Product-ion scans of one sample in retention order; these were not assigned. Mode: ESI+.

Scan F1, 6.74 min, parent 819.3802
212.1451 → 10
241.1138 → 9
247.1137 → 10
253.2301 → 13
290.9360 → 11
336.9310 → 12
338.3431 → 10
353.3526 → 100
354.3545 → 48
474.4758 → 10
491.0158 → 9
498.2230 → 10
509.3800 → 8
515.7660 → 10
517.1136 → 10
635.0608 → 12
650.0358 → 9
676.9494 → 9
680.0519 → 10
703.2291 → 8
708.6816 → 11
742.0227 → 10

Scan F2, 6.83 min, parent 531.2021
175.1312 → 4
209.1256 → 3
267.0870 → 6
285.1004 → 20
288.0273 → 3
303.1110 → 12
304.1053 → 3
309.1277 → 4
324.2325 → 12
352.2297 → 5
352.2708 → 3
367.1725 → 3
370.2382 → 3
395.1368 → 4
413.1488 → 30
414.1519 → 8
451.3340 → 17
452.3288 → 5
495.2238 → 89
496.2294 → 24
497.2214 → 3
531.2031 → 100

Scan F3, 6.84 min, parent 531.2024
206.0780 → 4
221.0974 → 4
251.1371 → 4
265.1627 → 3
267.0862 → 16
285.1027 → 15
298.1632 → 3
303.1148 → 16
352.2249 → 4
369.1388 → 3
385.1942 → 3
413.1479 → 26
431.1592 → 5
442.2113 → 4
451.2119 → 7
451.3352 → 16
452.2174 → 4
452.3297 → 5
477.2227 → 5
495.2272 → 62
496.2287 → 25
531.1994 → 100

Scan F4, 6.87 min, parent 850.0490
197.1319 → 3
221.1447 → 2
285.0976 → 2
335.1341 → 2
356.2126 → 3
362.1780 → 3
366.1445 → 2
479.2664 → 4
513.2424 → 2
554.7225 → 2
563.9595 → 2
610.2935 → 2
633.0170 → 3
704.9388 → 2
724.9460 → 3
748.3454 → 2
788.3287 → 2
789.3736 → 4
808.0000 → 100
808.1868 → 2
809.0090 → 17
810.0270 → 5

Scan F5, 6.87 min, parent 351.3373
189.0920 → 3
190.1141 → 5
243.0188 → 7
257.2296 → 4
268.1716 → 13
269.2162 → 5
283.1918 → 4
289.1636 → 4
301.9743 → 3
308.3264 → 8
308.8927 → 5
321.0423 → 5
331.2278 → 10
333.2460 → 13
336.3401 → 6
349.1146 → 4
351.3353 → 100

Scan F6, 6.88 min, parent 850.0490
187.0869 → 3
214.9594 → 2
282.0366 → 3
291.2198 → 4
349.2595 → 2
359.3098 → 2
388.8550 → 2
455.1918 → 3
479.2636 → 3
488.1649 → 3
489.2097 → 3
576.4302 → 2
593.4045 → 3
634.1094 → 3
675.9802 → 2
688.6921 → 5
740.4695 → 3
787.4686 → 2
808.0026 → 100
808.0803 → 3
809.0046 → 11
811.0502 → 3

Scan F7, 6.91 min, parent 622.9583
244.9130 → 12
248.9888 → 11
268.9846 → 10
321.1822 → 27
322.9748 → 100
323.9787 → 16
324.9760 → 17
327.2304 → 10
339.2339 → 10
354.8906 → 11
393.1444 → 14
413.9875 → 10
450.9431 → 10
475.9912 → 12
478.1814 → 11
531.3152 → 10
540.0024 → 25
541.0074 → 16
547.0110 → 17
561.2410 → 10
589.1875 → 11
603.6044 → 14

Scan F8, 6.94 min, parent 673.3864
215.1812 → 13
225.1023 → 23
268.1047 → 15
330.1608 → 16
331.1334 → 11
331.1738 → 20
349.0096 → 13
350.1965 → 12
351.1875 → 10
357.1518 → 10
359.3092 → 10
389.2335 → 13
423.2173 → 100
424.2184 → 32
435.4020 → 12
449.1952 → 31
450.2126 → 10
451.2645 → 12
453.0157 → 10
511.3816 → 11
601.0447 → 13
633.0524 → 11

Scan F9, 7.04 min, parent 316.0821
211.0022 → 10
211.1432 → 10
212.1485 → 3
229.2169 → 10
249.1651 → 10
256.9154 → 11
260.0187 → 30
260.0581 → 10
261.0257 → 25
268.1757 → 9
271.1939 → 13
282.1786 → 8
299.2021 → 5
316.0832 → 100

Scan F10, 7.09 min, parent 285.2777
171.1342 → 6
183.1189 → 7
185.1299 → 17
200.1552 → 5
203.1061 → 16
218.1074 → 3
223.2020 → 4
232.9080 → 4
238.9216 → 4
241.1956 → 100
242.1946 → 14
247.1982 → 7
258.9749 → 5
269.1943 → 3

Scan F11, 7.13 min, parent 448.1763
169.9861 → 5
212.0592 → 9
213.0668 → 5
239.1437 → 8
258.0905 → 11
261.1227 → 7
271.0575 → 7
281.1786 → 5
289.1304 → 6
308.1838 → 6
322.1367 → 5
323.1928 → 12
328.1688 → 5
329.2021 → 8
373.0944 → 7
384.1935 → 5
384.9946 → 6
404.1823 → 100
405.1901 → 16
406.1873 → 6
410.9926 → 7
448.1734 → 5

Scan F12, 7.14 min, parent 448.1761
211.1169 → 5
228.0004 → 5
229.0768 → 7
241.0624 → 6
241.1914 → 4
276.0670 → 5
306.1734 → 8
307.1092 → 4
309.1860 → 4
331.1610 → 11
333.1652 → 4
335.2566 → 4
349.1865 → 4
365.1889 → 5
369.0165 → 4
404.1867 → 100
405.1954 → 8
406.1844 → 6
407.2078 → 4
429.1918 → 4
441.1501 → 5
448.1766 → 35

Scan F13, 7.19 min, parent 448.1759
186.1393 → 3
212.1003 → 4
218.1478 → 3
219.9988 → 3
232.0369 → 5
245.0831 → 4
255.2107 → 4
264.0279 → 3
328.2661 → 4
340.1683 → 4
357.1796 → 5
378.1374 → 3
384.1079 → 3
393.1927 → 3
394.1893 → 4
395.1519 → 5
400.2489 → 3
404.1858 → 71
405.1872 → 13
406.1908 → 4
420.1640 → 4
448.1770 → 100

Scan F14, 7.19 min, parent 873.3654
404.1877 → 20
406.1864 → 2
448.1758 → 100
449.1790 → 25
450.1781 → 9

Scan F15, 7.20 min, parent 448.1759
173.1308 → 3
187.1082 → 1
191.0493 → 2
195.1341 → 2
230.0652 → 3
232.0428 → 6
236.0063 → 2
248.1583 → 2
255.2044 → 2
330.1905 → 2
385.3049 → 1
389.3166 → 1
393.1926 → 2
393.2308 → 2
394.2047 → 1
404.1854 → 72
405.1912 → 22
406.1870 → 3
407.1836 → 2
422.2046 → 3
445.2423 → 2
448.1773 → 100

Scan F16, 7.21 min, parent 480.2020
173.1345 → 9
210.0592 → 8
212.0652 → 5
215.1052 → 5
228.0680 → 20
239.0882 → 5
286.0457 → 7
313.0782 → 5
313.1875 → 11
339.1577 → 7
357.1754 → 17
358.1725 → 5
361.1654 → 5
375.1768 → 10
376.2274 → 5
382.2083 → 18
384.2017 → 6
404.1868 → 100
405.1910 → 18
414.1640 → 5
463.2910 → 8
464.2177 → 5

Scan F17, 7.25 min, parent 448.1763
181.0875 → 8
191.1440 → 52
208.1288 → 9
227.1045 → 27
236.0943 → 11
241.1937 → 88
242.1351 → 13
249.1316 → 8
258.0772 → 8
264.1382 → 11
269.1511 → 9
271.1451 → 9
300.0501 → 9
306.1755 → 47
306.6735 → 16
326.1518 → 8
343.1568 → 12
361.1718 → 11
379.1787 → 19
404.1877 → 73
405.1892 → 18
448.1774 → 100

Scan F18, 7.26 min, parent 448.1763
228.1206 → 11
233.0440 → 11
236.0964 → 13
241.1929 → 88
245.1015 → 11
251.1372 → 16
259.1339 → 11
269.1515 → 21
278.1442 → 11
295.1307 → 12
300.0498 → 15
306.1742 → 95
306.6716 → 34
310.1219 → 16
325.1528 → 18
343.1609 → 24
344.1568 → 16
361.1664 → 12
379.1789 → 29
404.1860 → 99
405.1960 → 13
448.1741 → 100

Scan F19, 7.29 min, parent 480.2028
167.9942 → 5
183.1110 → 6
198.0983 → 6
201.1143 → 5
207.1236 → 6
210.0543 → 7
210.1053 → 6
225.1267 → 22
226.1359 → 5
228.0669 → 9
241.1970 → 8
267.1741 → 26
313.1544 → 5
331.1662 → 6
375.2209 → 5
379.1762 → 7
382.2077 → 23
384.1703 → 7
404.1861 → 100
405.1910 → 11
429.1720 → 6
480.2021 → 9

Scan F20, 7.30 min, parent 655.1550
209.1359 → 10
246.0769 → 11
295.2610 → 12
321.2375 → 33
323.1927 → 11
323.2878 → 11
325.2182 → 25
339.1587 → 12
343.0511 → 10
344.1805 → 10
353.1805 → 10
354.9449 → 100
355.9446 → 33
356.9448 → 11
369.2953 → 10
383.1860 → 11
393.0753 → 9
443.1914 → 10
452.9801 → 14
488.2137 → 10
599.2480 → 13
619.4765 → 11

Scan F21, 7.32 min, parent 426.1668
207.0050 → 14
218.0333 → 15
219.0072 → 22
220.0095 → 18
234.0160 → 48
235.0195 → 14
246.9997 → 35
254.1373 → 15
259.1866 → 22
260.1573 → 12
262.0096 → 64
263.0040 → 19
264.0098 → 13
277.1391 → 14
301.0791 → 20
316.0848 → 23
329.0777 → 15
330.0878 → 16
344.0910 → 100
345.0867 → 14
388.8693 → 11
394.1752 → 16

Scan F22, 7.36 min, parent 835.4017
235.1454 → 5
268.9250 → 4
288.9124 → 3
313.2038 → 5
386.0784 → 5
393.2159 → 4
397.1315 → 3
411.0458 → 4
438.8384 → 3
457.1600 → 3
478.6940 → 3
479.0616 → 4
508.9916 → 3
575.5106 → 3
581.1368 → 3
603.5411 → 3
668.3763 → 3
714.3347 → 4
714.3846 → 5
751.3014 → 3
807.9877 → 10
835.3994 → 100

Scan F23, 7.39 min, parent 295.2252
216.1437 → 8
233.0732 → 8
239.1489 → 6
240.0249 → 8
249.1279 → 7
252.2730 → 9
254.0920 → 7
255.0781 → 5
265.1057 → 8
267.0834 → 36
269.0945 → 12
277.2037 → 10
282.1057 → 100
283.1096 → 22
288.2173 → 3

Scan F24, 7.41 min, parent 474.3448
173.0808 → 32
192.1516 → 25
206.0351 → 17
225.1101 → 24
229.1441 → 22
233.1721 → 26
239.0699 → 24
276.2007 → 17
277.1619 → 38
278.1575 → 20
279.0664 → 22
295.1772 → 39
301.9476 → 24
309.2065 → 21
312.1430 → 18
316.1978 → 18
339.2219 → 24
354.3036 → 20
392.0365 → 26
445.2022 → 65
471.2344 → 26
474.3513 → 100

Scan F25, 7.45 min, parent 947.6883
201.1074 → 24
232.1321 → 19
283.1722 → 18
283.2632 → 100
301.2941 → 17
310.1172 → 20
333.1845 → 16
353.2204 → 15
384.0461 → 16
510.2150 → 19
722.5626 → 17
726.2471 → 22
727.5011 → 17
777.6671 → 18
790.4333 → 17
798.6746 → 32
824.4644 → 16
845.3235 → 15
932.8024 → 22
935.0869 → 16
935.3166 → 19
943.9979 → 23

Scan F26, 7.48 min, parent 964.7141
233.1733 → 100
248.1980 → 34
291.2165 → 39
407.2982 → 40
432.1910 → 46
544.0175 → 34
563.4763 → 35
563.4972 → 36
605.5980 → 35
608.9817 → 38
680.9677 → 34
699.8421 → 38
710.0169 → 34
726.2229 → 47
745.5030 → 34
758.4011 → 40
873.2152 → 39
880.3655 → 43
886.2999 → 34
906.9178 → 36
907.9116 → 46
927.5424 → 34

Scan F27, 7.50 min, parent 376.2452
178.0950 → 7
198.1031 → 7
199.1073 → 8
204.1010 → 17
229.1037 → 6
233.1090 → 5
235.0803 → 5
264.1188 → 32
294.1815 → 4
295.1933 → 6
300.0842 → 5
301.0833 → 6
301.1116 → 7
316.2247 → 26
326.9964 → 4
337.1005 → 3
339.1700 → 7
341.1783 → 8
359.1845 → 7
376.2486 → 100

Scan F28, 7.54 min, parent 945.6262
309.2784 → 2
341.1784 → 21
359.1893 → 57
360.1915 → 11
361.1999 → 3
377.1998 → 27
378.2023 → 6
643.4021 → 100
644.4073 → 36
645.4084 → 10

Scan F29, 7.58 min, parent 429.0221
202.0655 → 6
216.0286 → 3
217.0405 → 6
228.0498 → 6
231.0670 → 5
231.0890 → 4
251.1417 → 6
262.0345 → 100
263.0359 → 9
264.0326 → 13
295.1927 → 4
297.1256 → 7
308.0423 → 4
322.2010 → 4
338.2003 → 4
341.1803 → 28
344.0695 → 6
359.1023 → 6
369.1666 → 4
377.1938 → 6
387.1866 → 5
427.2845 → 5

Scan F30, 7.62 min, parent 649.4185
211.1298 → 3
226.2225 → 4
243.1010 → 3
246.0718 → 4
309.2789 → 13
341.1837 → 4
343.1958 → 3
347.1958 → 100
348.1998 → 19
350.2896 → 3
353.2191 → 3
359.1914 → 3
363.1858 → 4
364.1894 → 4
413.1052 → 3
481.2686 → 3
482.9570 → 3
497.7668 → 3
551.4917 → 3
568.3320 → 3
592.3714 → 3
647.3422 → 17

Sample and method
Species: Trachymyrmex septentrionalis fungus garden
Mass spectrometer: maXis
Method: C18 reversed phase, ESI, maXis Q-TOF
Material: fungus garden
Extract: dichloromethane/methanol
Data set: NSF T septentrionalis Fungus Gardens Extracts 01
